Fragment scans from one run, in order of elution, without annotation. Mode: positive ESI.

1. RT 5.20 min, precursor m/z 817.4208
129.101 999
237.134 750
120.081 616
166.062 556
171.110 542
199.106 449
186.084 373
286.141 360
772.432 346
187.070 334
155.080 330
315.127 330
136.075 328
226.155 323
213.086 319
344.137 319
159.086 315
223.104 309
201.119 305
474.223 292
241.081 290
185.127 288
350.219 280
702.825 278
152.033 272
292.160 272
348.150 268
213.108 262

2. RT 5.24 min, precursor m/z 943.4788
318.172 999
279.122 358
199.111 262
348.199 236
461.227 228
348.143 225
129.104 221
608.300 202
319.170 188
104.055 176
136.078 171
495.216 164
599.320 158
626.308 158
349.147 154
392.203 139
240.136 135
167.120 125
251.130 125
466.250 121
221.119 118
120.082 117
141.101 117
222.124 114
227.112 111
228.140 109
581.301 109
195.087 108

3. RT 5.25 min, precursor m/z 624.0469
622.042 999
540.016 130
477.999 57
558.027 48
393.978 35
455.995 34
476.003 32

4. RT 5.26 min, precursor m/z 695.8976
129.105 999
120.083 521
159.095 356
181.102 320
258.108 311
183.150 282
216.101 268
217.127 266
201.124 264
143.122 257
231.131 255
213.090 251
169.139 226
199.110 225
110.074 223
198.097 217
102.055 210
130.110 203
198.126 201
136.079 199
228.136 189
141.101 180
133.091 178
523.319 165
656.832 165
173.092 164
356.153 164
539.843 164

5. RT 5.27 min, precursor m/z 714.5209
129.110 999
260.123 533
136.084 392
187.156 376
149.083 264
104.060 248
186.134 216
215.152 210
102.062 201
373.212 195
300.138 167
110.078 160
120.088 152
197.141 146
304.131 140
244.107 132
661.448 129
201.136 129
240.149 127
243.096 124
242.165 121
214.168 116
243.149 115
401.192 114
510.856 111
233.180 109
383.180 107
203.078 106

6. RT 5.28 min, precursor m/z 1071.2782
260.123 999
373.214 276
129.111 210
215.153 201
149.084 199
187.156 189
201.136 174
104.059 162
344.204 146
243.148 139
674.926 134
520.292 128
300.139 126
229.131 114
243.095 98
619.367 98
521.298 94
261.126 94
909.565 82
374.215 80
401.189 80
261.176 77
591.376 77
383.180 74
838.548 73
717.969 73
428.281 68
909.900 67

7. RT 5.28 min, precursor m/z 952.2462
260.122 999
129.110 683
187.155 400
215.152 362
373.212 330
149.083 292
104.060 259
300.137 242
243.148 234
725.969 225
726.474 205
401.190 192
790.526 187
344.203 181
243.093 173
201.136 171
790.023 165
520.293 162
261.176 158
854.057 146
229.133 141
136.085 132
120.088 132
383.179 120
157.106 120
661.443 115
232.128 114
244.107 112

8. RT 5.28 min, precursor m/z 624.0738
622.069 999
540.039 124
478.018 51
558.052 40
476.023 30

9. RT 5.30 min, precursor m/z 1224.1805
260.123 999
373.215 345
104.058 154
129.110 145
187.155 139
520.288 126
261.175 123
1017.641 123
619.369 120
1018.145 114
360.245 112
149.083 111
909.893 107
1017.137 102
243.094 98
261.125 95
910.563 93
1018.650 92
214.175 92
201.137 91
374.214 90
829.545 90
961.624 87
443.273 87
243.151 85
344.208 83
217.152 83
903.084 82

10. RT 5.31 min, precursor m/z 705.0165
129.110 999
136.085 500
260.123 408
373.210 383
110.078 340
187.156 340
201.137 291
186.137 246
120.088 221
149.082 206
200.150 198
240.148 195
213.101 184
401.194 181
239.168 180
143.129 179
183.124 178
209.106 176
257.176 176
199.082 174
668.946 169
226.133 166
453.824 166
244.104 161
242.163 156
197.143 153
251.164 152
130.113 151

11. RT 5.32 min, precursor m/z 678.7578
129.111 999
136.084 608
155.092 563
159.099 371
110.077 354
216.111 345
143.128 298
226.131 291
617.220 291
169.145 261
243.149 255
233.177 252
287.152 242
127.098 237
497.293 235
120.089 229
233.108 227
214.126 218
130.073 216
187.155 216
175.130 214
159.071 209
213.102 207
286.151 207
167.089 205
232.130 203
131.088 201
229.128 201

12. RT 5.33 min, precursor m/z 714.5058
129.108 999
120.086 410
136.082 320
260.117 264
187.152 201
110.077 180
159.098 173
186.132 156
201.132 138
104.057 135
300.132 129
373.203 125
102.060 123
215.148 122
149.081 119
240.144 118
240.109 117
233.175 113
209.101 103
101.076 97
258.122 96
244.102 92
203.074 91
157.105 87
155.088 83
200.149 82
661.434 77
214.164 76

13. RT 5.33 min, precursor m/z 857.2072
260.118 999
129.108 965
187.151 505
373.204 359
215.148 310
149.080 281
136.081 242
401.183 234
726.458 231
725.959 225
201.131 223
300.133 213
104.059 202
383.172 198
186.132 191
790.511 190
120.085 189
243.090 184
854.548 180
344.196 169
661.432 166
244.102 163
790.009 160
661.937 157
240.145 150
102.059 148
726.961 147
854.038 146

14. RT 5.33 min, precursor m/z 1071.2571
260.117 999
373.205 468
129.109 375
215.148 370
187.153 351
344.195 299
300.133 265
243.145 248
149.080 242
201.133 228
674.911 209
229.127 193
233.175 175
520.282 171
401.183 148
232.119 143
185.099 140
214.168 131
104.057 130
619.351 127
200.149 123
261.168 116
443.273 116
961.582 113
316.202 111
136.082 111
244.100 110
1017.123 110

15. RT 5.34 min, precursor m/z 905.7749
129.108 999
240.108 397
120.086 379
136.081 258
258.119 244
329.158 241
110.077 176
358.168 163
233.174 159
159.097 151
129.071 147
186.130 140
257.207 135
273.141 131
130.057 105
173.135 102
240.146 100
130.075 87
480.301 85
195.094 84
173.100 82
201.132 82
155.089 80
112.044 78
261.172 78
429.177 78
200.110 77
101.076 75

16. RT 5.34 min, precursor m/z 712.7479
129.108 999
120.086 550
136.081 318
260.117 285
187.152 209
110.076 169
159.098 165
104.057 156
201.131 146
186.132 140
215.148 139
233.174 128
102.059 119
240.145 119
373.204 108
300.130 105
240.109 104
149.081 101
358.170 99
235.117 98
157.104 97
130.070 86
209.101 83
244.102 83
261.171 82
401.185 76
357.190 75
203.075 72

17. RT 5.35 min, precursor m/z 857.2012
260.116 999
129.107 963
187.150 517
373.204 374
215.146 345
149.081 254
201.132 245
186.130 242
725.959 230
401.179 230
136.081 225
229.126 220
102.058 197
104.056 195
790.003 181
726.454 174
157.103 171
244.101 169
120.085 166
300.131 160
854.538 150
183.118 147
661.434 147
243.141 146
240.143 145
854.039 142
110.074 138
101.075 135

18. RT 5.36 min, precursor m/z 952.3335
260.116 999
129.107 506
373.203 487
187.150 435
215.146 354
104.056 327
300.128 244
136.080 226
149.080 222
725.958 199
854.036 192
229.127 190
243.089 185
242.158 168
201.130 167
102.059 164
244.138 162
243.142 161
726.456 161
261.170 152
674.909 150
520.280 146
401.180 145
360.241 139
185.097 134
183.119 129
304.123 129
383.167 129

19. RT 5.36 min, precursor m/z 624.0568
622.053 999
540.026 111
478.006 40
558.037 39

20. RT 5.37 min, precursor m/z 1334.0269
277.126 999
166.092 887
295.138 665
453.213 536
324.169 523
233.068 507
120.086 461
979.411 368
582.258 298
454.217 286
205.068 241
102.057 223
362.113 223
259.102 218
325.170 215
167.093 210
981.404 184
685.270 183
398.154 180
527.194 180
426.225 177
657.273 165
380.143 162
583.264 161
296.170 158
356.163 147
227.111 144
278.134 140

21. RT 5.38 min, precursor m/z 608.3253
110.076 999
129.106 736
156.082 731
467.239 299
596.288 246
328.134 237
173.136 222
457.184 210
267.119 197
213.095 173
215.146 161
362.193 153
380.199 147
232.121 144
402.259 130
214.097 128
246.131 126
239.124 125
570.276 125
201.132 117
305.199 117
597.294 113
242.194 112
439.172 111
439.243 111
170.069 111
330.175 108
136.084 107

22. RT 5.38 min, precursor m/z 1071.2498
260.117 999
129.107 390
187.150 349
373.203 317
215.147 281
909.871 246
149.079 240
104.058 211
401.185 205
229.127 199
261.115 195
186.130 193
726.458 192
344.193 180
383.164 178
593.852 159
110.076 155
261.167 155
282.119 149
717.454 141
520.277 140
909.550 140
201.130 137
501.322 136
357.191 134
243.139 133
316.196 132
183.119 131

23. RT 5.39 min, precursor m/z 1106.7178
129.107 999
240.106 504
258.116 395
110.075 268
129.070 213
329.157 212
159.096 203
120.086 185
101.075 172
240.176 162
186.134 152
277.125 148
480.292 148
136.080 147
201.133 139
257.203 138
352.194 133
673.366 133
230.152 131
130.059 129
900.041 128
241.102 120
852.472 120
916.480 120
157.103 118
476.222 117
709.051 116
130.109 111

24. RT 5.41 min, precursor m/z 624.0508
622.047 999
540.021 126
478.002 60
558.032 47
393.982 44
476.005 36
624.051 32
455.999 30

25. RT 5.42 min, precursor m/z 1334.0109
166.091 999
453.209 819
582.253 606
277.123 532
324.166 390
195.118 384
129.106 347
979.394 347
685.266 343
120.084 326
233.067 315
362.109 315
259.101 303
295.135 287
102.058 252
1327.777 235
583.266 233
961.387 205
425.213 202
814.325 199
201.084 197
169.139 188
356.158 180
240.139 179
485.204 173
149.064 171
241.086 171
187.056 168

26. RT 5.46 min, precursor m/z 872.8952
136.075 999
159.090 401
129.102 369
169.132 203
312.152 142
251.101 139
186.122 136
130.064 129
201.122 127
226.153 122
110.071 120
197.127 119
155.080 111
625.326 92
101.070 91
187.144 89
245.076 85
185.163 84
160.094 82
137.080 82
173.127 80
291.162 79
867.432 78
213.159 78
119.049 77
258.109 76
235.142 75
366.128 73

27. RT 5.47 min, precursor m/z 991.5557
593.317 999
129.102 731
593.816 658
173.128 478
201.122 374
143.117 314
358.169 309
110.071 297
594.316 251
513.300 210
691.377 204
828.463 175
691.875 175
171.111 171
186.123 154
715.372 152
120.079 151
314.097 144
692.379 144
267.104 140
296.086 139
471.252 137
677.885 129
187.106 127
414.236 126
514.303 125
626.823 125
554.293 123

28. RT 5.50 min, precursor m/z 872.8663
136.075 999
129.102 561
159.091 538
169.133 249
312.153 249
226.154 215
201.121 202
110.071 200
251.101 198
130.064 197
186.122 155
581.827 149
245.075 145
197.127 137
185.165 129
132.080 119
366.126 118
120.079 117
316.148 114
157.060 114
173.127 114
187.142 114
400.110 114
258.106 113
217.080 111
187.109 109
291.165 108
582.324 107

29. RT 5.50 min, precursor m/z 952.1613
136.076 999
129.102 656
159.089 477
110.071 366
226.152 331
130.063 301
169.131 300
201.123 299
132.080 265
215.101 244
185.163 233
251.102 225
186.120 220
625.333 218
204.133 211
312.153 207
155.081 202
573.315 197
197.129 196
291.166 196
187.144 186
258.106 185
237.121 181
198.124 179
216.135 179
245.077 171
316.146 158
173.126 154

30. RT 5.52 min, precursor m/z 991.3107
593.317 999
129.102 938
201.122 486
593.820 445
143.116 410
173.128 327
141.101 326
245.073 289
226.116 280
828.469 270
120.079 267
200.105 253
414.233 247
691.376 244
215.102 216
358.174 216
110.071 215
136.075 211
299.168 204
692.374 192
207.119 189
183.111 180
121.084 176
147.079 176
240.135 176
240.096 175
300.156 175
368.238 174

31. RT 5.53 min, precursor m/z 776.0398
136.075 999
129.102 795
159.091 578
110.070 445
130.064 313
186.122 265
169.133 216
312.151 187
201.125 182
183.148 166
204.133 163
226.156 159
229.116 136
132.080 131
157.060 131
141.102 130
197.129 129
119.049 128
160.094 128
183.113 127
245.075 127
120.079 120
217.081 120
502.299 120
173.127 119
237.128 118
102.055 116
167.113 113

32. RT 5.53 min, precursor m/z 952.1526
136.075 999
129.101 987
159.090 642
110.071 409
120.080 404
634.333 370
260.106 355
201.123 342
186.125 325
343.178 287
759.386 285
344.151 283
581.825 277
130.064 273
316.148 270
130.102 269
169.133 267
226.124 263
197.129 260
312.151 257
141.102 253
625.820 252
155.081 232
291.166 232
270.124 229
357.182 229
227.102 224
682.361 222

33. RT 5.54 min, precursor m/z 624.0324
622.029 999
540.005 139
477.989 53
558.016 49
393.970 33
475.993 31

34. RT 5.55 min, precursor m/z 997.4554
129.101 999
136.076 678
173.130 448
216.141 373
167.084 352
159.090 296
254.114 291
213.086 276
120.079 271
237.125 262
226.156 260
169.132 259
593.316 257
155.080 255
593.817 254
130.051 250
240.131 249
216.098 234
513.304 220
233.160 218
554.285 213
184.103 212
522.276 212
130.104 209
171.111 207
297.161 197
201.121 196
665.363 196

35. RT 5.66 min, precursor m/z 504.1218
133.065 999
282.068 873
300.080 443
372.063 304
354.051 297
207.029 279
301.077 257
310.066 256
328.073 252
284.084 247
134.066 202
243.054 196
105.069 189
286.070 184
152.055 171
462.258 162
208.127 153
290.066 153
298.064 149
332.070 149
390.073 146
280.072 142
375.108 142
315.063 133
195.130 130
201.118 130
299.097 128
299.060 126

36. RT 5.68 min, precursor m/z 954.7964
159.093 999
136.074 853
201.120 794
129.101 792
211.143 476
954.796 434
258.110 420
260.105 403
183.077 391
183.147 389
155.081 368
235.106 365
314.177 363
201.088 353
548.200 297
185.092 295
184.108 292
226.114 292
270.144 280
274.114 278
298.140 276
219.110 273
383.159 271
169.131 269
240.138 266
130.104 264
110.073 254
344.109 254

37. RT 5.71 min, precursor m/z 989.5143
129.101 999
358.175 606
136.074 596
258.104 514
185.167 480
428.207 480
503.947 403
614.270 403
357.175 390
110.072 383
363.160 360
301.103 344
593.323 336
159.090 321
285.097 313
360.127 298
518.264 288
846.298 288
101.072 285
171.112 285
709.328 275
228.167 270
989.517 267
201.124 265
226.118 262
240.136 262
426.246 262
169.093 257

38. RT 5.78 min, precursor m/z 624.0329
622.029 999
540.005 141
477.988 51
558.016 45
393.971 32
475.992 32

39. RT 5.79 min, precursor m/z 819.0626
129.102 999
136.075 974
120.081 903
240.132 714
159.090 634
600.293 578
318.165 568
315.165 558
181.096 421
229.116 404
185.096 332
226.117 315
209.094 307
211.117 305
643.855 298
184.106 295
200.102 286
201.084 283
110.073 278
243.145 273
171.111 270
155.083 268
167.079 253
252.130 253
258.109 244
129.064 243
127.091 241
354.212 238

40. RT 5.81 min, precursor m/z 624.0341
622.029 999
540.005 133
477.988 56
558.014 45
393.970 36
475.992 35

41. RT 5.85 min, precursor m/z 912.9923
129.104 999
136.075 670
159.092 428
110.070 377
120.081 362
229.110 316
289.138 312
643.864 291
181.097 287
240.134 287
185.089 285
200.137 282
226.154 274
300.117 270
207.110 268
211.140 261
157.096 259
201.122 257
227.111 251
187.145 249
195.110 247
270.146 247
183.146 242
167.080 240
275.103 236
304.084 236
238.120 234
819.389 232

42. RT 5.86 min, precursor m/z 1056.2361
325.186 999
212.102 957
216.097 953
243.134 656
260.158 614
242.150 585
347.192 516
326.188 474
784.454 465
129.102 450
110.070 372
101.071 361
136.079 357
460.273 334
683.388 323
175.088 319
329.180 319
343.156 319
476.228 317
283.139 315
171.148 312
171.112 306
593.315 306
211.108 297
396.229 297
330.164 295
197.127 292
438.267 292

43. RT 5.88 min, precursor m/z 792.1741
129.102 999
136.074 927
120.080 723
212.102 559
110.071 536
239.118 423
216.099 419
270.152 387
159.088 378
300.154 357
438.263 347
201.083 336
412.214 315
200.109 308
173.125 306
230.117 306
396.224 295
119.051 276
203.105 274
101.066 270
228.135 268
424.705 268
155.089 264
141.101 261
171.148 261
257.158 257
155.124 255
398.167 253

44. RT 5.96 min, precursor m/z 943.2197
120.080 999
129.102 664
261.142 372
201.122 340
104.053 305
148.059 302
186.085 290
110.071 274
186.122 266
493.273 263
171.111 249
267.150 238
394.208 235
295.140 232
226.153 231
212.103 221
181.096 217
244.131 213
280.164 211
214.119 210
143.117 205
159.091 203
707.337 197
352.159 190
199.108 188
169.095 187
136.075 183
216.100 182

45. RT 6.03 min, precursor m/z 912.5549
129.102 999
136.076 312
237.133 140
201.087 131
110.071 128
120.081 121
159.092 121
201.124 99
181.095 94
240.132 88
215.142 85
417.719 81
229.119 80
197.129 80
259.093 73
350.217 73
371.222 72
228.139 72
243.131 69
195.113 68
186.123 67
657.398 67
261.143 65
460.275 63
166.061 61
209.086 59
647.665 59
233.158 58

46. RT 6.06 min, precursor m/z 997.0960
129.102 999
120.080 712
261.144 418
181.097 256
148.059 243
186.087 239
201.123 238
267.145 220
212.106 192
436.219 161
200.138 159
273.118 158
158.091 155
130.052 153
821.374 135
296.141 130
244.134 129
157.064 128
413.180 128
535.295 128
199.068 125
280.162 124
410.170 124
168.063 122
255.107 122
295.138 122
110.070 121
215.140 121

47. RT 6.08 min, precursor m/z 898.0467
129.102 999
120.080 752
159.092 312
136.074 304
295.142 292
110.070 271
240.133 252
148.059 245
171.114 245
104.053 235
201.121 220
410.171 215
229.118 195
535.283 188
183.149 187
226.118 175
103.053 173
226.153 166
436.214 160
114.092 153
138.054 150
235.108 149
143.081 149
173.127 147
155.080 143
238.121 141
244.130 141
394.210 136

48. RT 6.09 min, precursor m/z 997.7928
129.102 999
120.079 876
295.141 372
136.076 361
201.122 340
110.070 312
267.148 307
159.093 296
148.059 290
436.215 282
300.152 264
181.098 257
186.123 242
171.111 235
313.150 231
261.149 214
130.106 209
200.137 209
244.134 209
315.169 206
484.244 205
258.107 203
472.231 200
410.171 196
130.047 189
498.264 188
296.141 185
186.078 184

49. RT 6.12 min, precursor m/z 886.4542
129.102 999
120.080 821
110.070 532
136.075 445
204.086 338
159.091 333
226.158 317
138.055 305
226.119 305
212.105 293
213.089 266
235.104 261
130.065 251
185.125 251
240.135 247
244.100 209
215.138 203
171.112 201
344.147 196
242.181 195
171.074 194
200.140 191
216.095 187
561.242 182
132.077 167
261.154 165
735.420 165
201.122 163

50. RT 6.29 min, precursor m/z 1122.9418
120.082 999
376.169 720
229.101 486
201.106 432
341.147 430
153.102 356
489.254 319
191.119 301
159.093 260
110.072 247
898.965 215
217.082 211
971.997 208
898.463 204
461.259 204
454.231 202
233.166 198
270.108 193
237.124 183
230.112 179
175.089 174
129.104 173
200.103 170
205.099 167
763.916 165
754.906 164
764.415 154
121.085 150

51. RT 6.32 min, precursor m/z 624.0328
622.029 999
540.005 106
477.989 45
558.016 40
393.970 36

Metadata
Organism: Homo sapiens
Instrument: maXis
Material: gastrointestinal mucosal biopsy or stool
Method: aqueous extract, maXis
Project: Human dataset
